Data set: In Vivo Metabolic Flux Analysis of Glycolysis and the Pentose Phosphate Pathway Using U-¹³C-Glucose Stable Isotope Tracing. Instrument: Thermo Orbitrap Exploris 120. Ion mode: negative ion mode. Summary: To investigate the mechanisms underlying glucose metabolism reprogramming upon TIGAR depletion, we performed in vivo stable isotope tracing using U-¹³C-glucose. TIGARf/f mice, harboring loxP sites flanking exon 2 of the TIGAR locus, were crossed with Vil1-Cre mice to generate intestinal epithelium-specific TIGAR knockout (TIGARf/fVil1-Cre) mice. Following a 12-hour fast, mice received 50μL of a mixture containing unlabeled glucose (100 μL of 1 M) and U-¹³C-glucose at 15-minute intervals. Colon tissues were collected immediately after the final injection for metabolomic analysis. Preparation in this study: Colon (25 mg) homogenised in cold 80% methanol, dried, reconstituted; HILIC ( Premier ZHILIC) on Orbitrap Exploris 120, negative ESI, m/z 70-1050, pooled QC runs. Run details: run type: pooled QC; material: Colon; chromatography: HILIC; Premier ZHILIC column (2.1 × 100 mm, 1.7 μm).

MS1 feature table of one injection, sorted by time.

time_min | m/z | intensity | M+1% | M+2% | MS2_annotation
5.30 | 422.9535 | 2.6e6 | 20 | 5 |
5.30 | 647.0640 | 2.6e6 | 21 | 7 |
5.30 | 669.0455 | 7.2e5 | 20 | 6 |
5.30 | 685.0191 | 3.4e5 | 24 | 12 |
5.38 | 663.0481 | 5.9e5 | 23 | 6 |
5.41 | 752.0590 | 5.1e5 | 30 | - |
5.41 | 537.0158 | 5.0e5 | - | - |
5.41 | 558.9968 | 3.4e5 | - | - |
5.41 | 574.9710 | 2.9e5 | - | - |
5.42 | 558.0636 | 8.3e6 | 17 | 4 |
5.42 | 822.0493 | 4.3e5 | 30 | - |
5.42 | 838.0243 | 3.8e5 | 19 | - |
5.42 | 972.0812 | 3.7e5 | - | - |
5.42 | 423.0067 | 3.5e5 | - | - |
5.42 | 552.9888 | 3.2e5 | - | - |
5.43 | 800.0684 | 2.3e6 | 23 | 8 |
5.43 | 816.0426 | 8.9e5 | 24 | - |
5.43 | 858.0742 | 4.1e5 | 25 | - |
5.43 | 402.9948 | 8.6e5 | - | - |
5.43 | 738.1159 | 6.4e5 | 23 | - |
5.44 | 606.0734 | 2.1e8 | 20 | 5 |
5.44 | 705.9982 | 2.8e6 | 29 | 11 |
5.44 | 628.0552 | 2.3e6 | 18 | 7 |
5.44 | 644.0285 | 1.1e6 | 18 | 11 |
5.44 | 519.0528 | 8.8e5 | 16 | - |
5.44 | 684.0507 | 5.7e5 | 36 | - |
5.44 | 577.0596 | 3.9e5 | 25 | - | C21H22O17P-
5.44 | 563.0667 | 3.6e5 | - | - |
5.45 | 954.1191 | 2.6e6 | 32 | 10 |
5.45 | 976.1016 | 1.2e6 | 36 | 11 |
5.45 | 992.0751 | 5.8e5 | 26 | - |
5.45 | 798.0519 | 4.4e5 | 37 | - |
5.46 | 695.0856 | 3.6e6 | 24 | 7 |
5.46 | 1043.1323 | 7.0e5 | 40 | - |
5.46 | 766.1065 | 3.0e6 | 27 | 9 |
5.46 | 517.0371 | 2.4e6 | 17 | - |
5.46 | 446.9644 | 1.1e6 | 23 | - |
5.46 | 717.0675 | 7.0e5 | 23 | - |
5.46 | 733.0430 | 3.5e5 | - | - |
5.46 | 539.0187 | 3.1e5 | 18 | - |
5.47 | 399.9738 | 1.1e6 | 18 | 6 |
5.47 | 648.0953 | 8.8e5 | 21 | - |
5.47 | 470.0464 | 8.4e5 | 15 | - |
5.47 | 788.0886 | 4.3e5 | 25 | 15 |
5.48 | 752.1315 | 7.0e5 | 24 | 7 |
5.49 | 481.0498 | 8.1e5 | 17 | 6 |
5.55 | 432.9843 | 1.1e6 | 18 | 5 |
5.55 | 423.0219 | 6.3e5 | 13 | - |
5.55 | 599.0756 | 4.2e5 | 16 | - |
5.56 | 473.0464 | 1.3e6 | 13 | 4 |
5.56 | 474.9945 | 8.5e5 | 16 | 7 |
5.56 | 459.0338 | 3.8e5 | 15 | - |
5.56 | 843.1091 | 3.8e5 | - | - |
5.56 | 577.0934 | 3.4e5 | 16 | - |
5.57 | 487.0617 | 3.1e7 | 14 | 4 |
5.57 | 753.0779 | 4.0e6 | 21 | 7 |
5.57 | 509.0437 | 2.6e6 | 14 | 5 |
5.57 | 769.0511 | 1.8e6 | 22 | 14 |
5.57 | 997.1111 | 1.3e6 | 27 | 9 |
5.57 | 633.1195 | 1.2e6 | 22 | 6 |
5.57 | 525.0177 | 1.1e6 | 15 | 11 |
5.57 | 529.0179 | 8.6e5 | 17 | 14 |
5.57 | 1013.0836 | 8.0e5 | 25 | 15 |
5.57 | 1019.0935 | 7.9e5 | 32 | - |
5.57 | 775.0597 | 7.3e5 | 23 | 9 |
5.57 | 663.0473 | 7.3e5 | 22 | 6 |
5.57 | 1035.0666 | 7.1e5 | 29 | 18 |
5.57 | 779.1769 | 6.8e5 | - | - |
5.57 | 420.9297 | 6.8e5 | 21 | 9 |
5.57 | 791.0333 | 6.5e5 | 20 | 15 |
5.57 | 489.0100 | 6.3e5 | 25 | 7 |
5.57 | 544.0831 | 5.3e5 | 18 | 6 |
5.57 | 511.0073 | 4.9e5 | 15 | 7 |
5.57 | 547.0287 | 3.1e5 | 18 | - |
5.58 | 607.0210 | 5.1e5 | - | - |
5.58 | 622.9933 | 3.1e5 | - | - |
5.59 | 535.0366 | 4.2e6 | 18 | 5 | UDP-xylose, C14H22N2O16P2 [M-H]-
5.59 | 731.1339 | 4.6e5 | 24 | - |
5.59 | 460.9631 | 3.0e5 | - | - |
5.60 | 462.9265 | 1.4e6 | 10 | - |
5.61 | 512.8223 | 1.1e6 | 6 | 5 |
5.61 | 683.0530 | 6.7e5 | 18 | 6 |
5.61 | 781.0299 | 4.4e5 | 17 | - |
5.61 | 436.8273 | 3.4e5 | - | - |
5.61 | 414.8455 | 1.1e7 | 5 | 3 |
5.61 | 585.0764 | 3.0e6 | 16 | 4 |
5.61 | 390.8999 | 7.3e5 | - | - |
5.61 | 487.0994 | 5.1e5 | 19 | - |
5.61 | 488.8769 | 3.5e5 | - | - |
5.61 | 879.0063 | 3.1e5 | 18 | - |
5.61 | 610.7991 | 2.9e5 | - | - |
5.63 | 645.9206 | 3.3e5 | 21 | - |
5.63 | 914.1281 | 3.2e5 | 28 | - |
5.64 | 613.1392 | 9.3e6 | 24 | 6 |
5.64 | 426.0216 | 6.8e7 | 12 | 3 |
5.64 | 853.0499 | 6.1e6 | 25 | 7 |
5.64 | 560.1398 | 1.7e6 | 21 | 6 | C18H30N3O15S-
5.64 | 523.9987 | 9.3e5 | 13 | - |
5.64 | 1040.1678 | 7.0e5 | 34 | - |
5.64 | 875.0316 | 6.8e5 | 29 | - |
5.64 | 643.9573 | 5.2e5 | 12 | - |
5.64 | 561.9540 | 5.1e5 | 19 | - |
5.64 | 408.0112 | 3.9e5 | 11 | - |
5.64 | 621.9747 | 3.8e5 | 16 | - |
5.64 | 891.0055 | 3.3e5 | 27 | - |
5.65 | 545.9806 | 1.6e6 | 15 | 3 |
5.65 | 448.0035 | 3.8e5 | - | - |
5.65 | 659.9301 | 3.0e5 | - | - |
5.67 | 402.9944 | 5.2e6 | 10 | 3 |
5.67 | 992.0757 | 8.0e5 | 30 | - |
5.67 | 563.0321 | 7.1e5 | 19 | - |
5.67 | 637.0571 | 6.1e5 | 14 | - |
5.67 | 685.0051 | 5.4e5 | - | - |
5.67 | 659.0401 | 2.9e5 | - | - |
5.67 | 565.0469 | 1.2e8 | 18 | 5 |
5.67 | 664.9727 | 7.7e5 | 26 | - |
5.67 | 848.0930 | 3.4e5 | - | - |
5.67 | 587.0299 | 2.9e5 | - | - |
5.68 | 798.0637 | 4.7e5 | 20 | - |
5.68 | 485.1004 | 4.3e5 | 15 | - |
5.68 | 452.0476 | 3.2e5 | - | - |
5.68 | 987.1183 | 3.1e5 | - | - |
5.69 | 421.0637 | 1.9e6 | 8 | - |
5.69 | 632.0988 | 1.6e6 | 18 | - |
5.69 | 535.0363 | 1.6e6 | 17 | 4 | C14H21N2O16P2-
5.69 | 843.1345 | 1.3e6 | 22 | - |
5.69 | 730.0752 | 8.3e5 | 11 | - |
5.69 | 519.0402 | 5.3e5 | - | - |
5.69 | 941.1104 | 5.3e5 | 27 | - |
5.69 | 501.0285 | 5.0e5 | - | - |
5.69 | 865.1152 | 3.4e5 | - | - |
5.69 | 654.0807 | 3.1e5 | - | - |
5.73 | 802.0644 | 4.9e5 | 13 | - |
5.73 | 661.0453 | 4.1e5 | 11 | - |
5.73 | 845.1066 | 3.4e5 | - | - |
5.73 | 759.0223 | 3.1e5 | 10 | - |
5.73 | 943.0836 | 3.0e5 | 17 | - |
5.73 | 900.0409 | 2.9e5 | 13 | - |
5.76 | 608.0543 | 3.8e5 | 17 | - |
5.76 | 444.0908 | 3.0e5 | 40 | 5 |
5.77 | 445.0526 | 1.1e7 | 13 | 3 |
5.77 | 586.0585 | 2.0e6 | 19 | 5 |
5.77 | 621.0367 | 8.4e5 | 20 | 6 | C17H23N2O19P2-
5.77 | 565.0113 | 5.8e5 | 15 | 4 |
5.77 | 891.1121 | 3.9e5 | 27 | - |
5.79 | 519.0515 | 2.9e5 | 15 | - |
5.80 | 629.1339 | 2.5e6 | 24 | 6 |
5.80 | 549.0621 | 3.0e5 | - | - |
5.82 | 522.9536 | 5.5e5 | 12 | 4 |
5.82 | 402.9944 | 3.1e7 | 10 | 3 |
5.82 | 502.9196 | 1.3e6 | 21 | 5 |
5.82 | 806.9957 | 1.2e6 | 21 | 6 |
5.82 | 424.9765 | 7.4e5 | 11 | 3 |
5.82 | 480.9708 | 3.4e5 | 14 | 9 |
5.82 | 440.9503 | 3.1e5 | 11 | 8 |
5.82 | 828.9777 | 3.0e5 | 20 | - |
5.83 | 766.0518 | 1.3e6 | 22 | 8 |
5.83 | 788.0339 | 4.5e5 | 27 | 5 |
5.84 | 725.1077 | 1.5e6 | 22 | 7 |
5.84 | 747.0897 | 5.4e5 | 27 | - |
5.84 | 482.0094 | 4.2e5 | 14 | - |
5.84 | 461.9752 | 3.5e5 | 17 | 11 |
5.85 | 435.1186 | 6.6e5 | 18 | 3 |
5.90 | 791.2770 | 7.6e5 | 26 | 7 |
5.90 | 829.2319 | 7.0e5 | 25 | 8 |
5.90 | 646.1669 | 6.1e5 | 19 | 5 |
5.90 | 608.2114 | 5.8e5 | 20 | 6 |
5.90 | 1012.2975 | 4.7e5 | 31 | 11 |
5.90 | 630.1933 | 4.0e5 | 21 | 6 |
5.90 | 813.2588 | 3.3e5 | 28 | 6 |
5.90 | 974.3424 | 3.2e5 | 31 | 9 |
5.91 | 480.1553 | 5.6e5 | 23 | 4 |
5.94 | 536.0684 | 3.7e5 | 18 | 4 | C14H24N3O15P2-
5.97 | 540.0553 | 2.9e5 | 12 | - |
5.98 | 519.0516 | 4.4e5 | 21 | - |
5.98 | 949.0827 | 3.7e5 | - | - |
5.98 | 787.0216 | 3.6e5 | - | - |
5.99 | 527.9710 | 1.3e6 | 9 | - |
5.99 | 689.0537 | 1.2e6 | 19 | - |
5.99 | 787.9949 | 3.5e5 | - | - |
5.99 | 766.0167 | 3.5e5 | - | - |
6.00 | 524.9616 | 6.8e5 | 34 | - |
6.00 | 1012.9823 | 5.4e6 | 28 | 10 |
6.00 | 561.9080 | 4.1e5 | - | - |
6.01 | 505.9877 | 2.1e8 | 12 | 3 |
6.01 | 426.0215 | 8.8e6 | 11 | 3 |
6.01 | 565.9542 | 3.1e6 | 14 | 8 |
6.01 | 547.9440 | 1.9e6 | 20 | - |
6.01 | 603.9555 | 1.1e6 | 16 | - |
6.01 | 402.9943 | 1.1e6 | 13 | - |
6.01 | 408.0110 | 1.1e6 | 14 | - |
6.01 | 562.9054 | 9.9e5 | 28 | - |
6.01 | 607.9242 | 6.5e5 | 30 | 15 |
6.01 | 523.9881 | 4.2e5 | - | - |
6.01 | 652.0461 | 3.9e5 | - | - |
6.02 | 587.9782 | 6.8e6 | 28 | 19 |
6.02 | 588.0742 | 5.0e6 | 19 | 7 |
6.02 | 516.9722 | 3.4e6 | 38 | - |
6.02 | 527.9560 | 2.7e6 | 32 | 17 |
6.02 | 392.9027 | 1.8e6 | 18 | 18 |
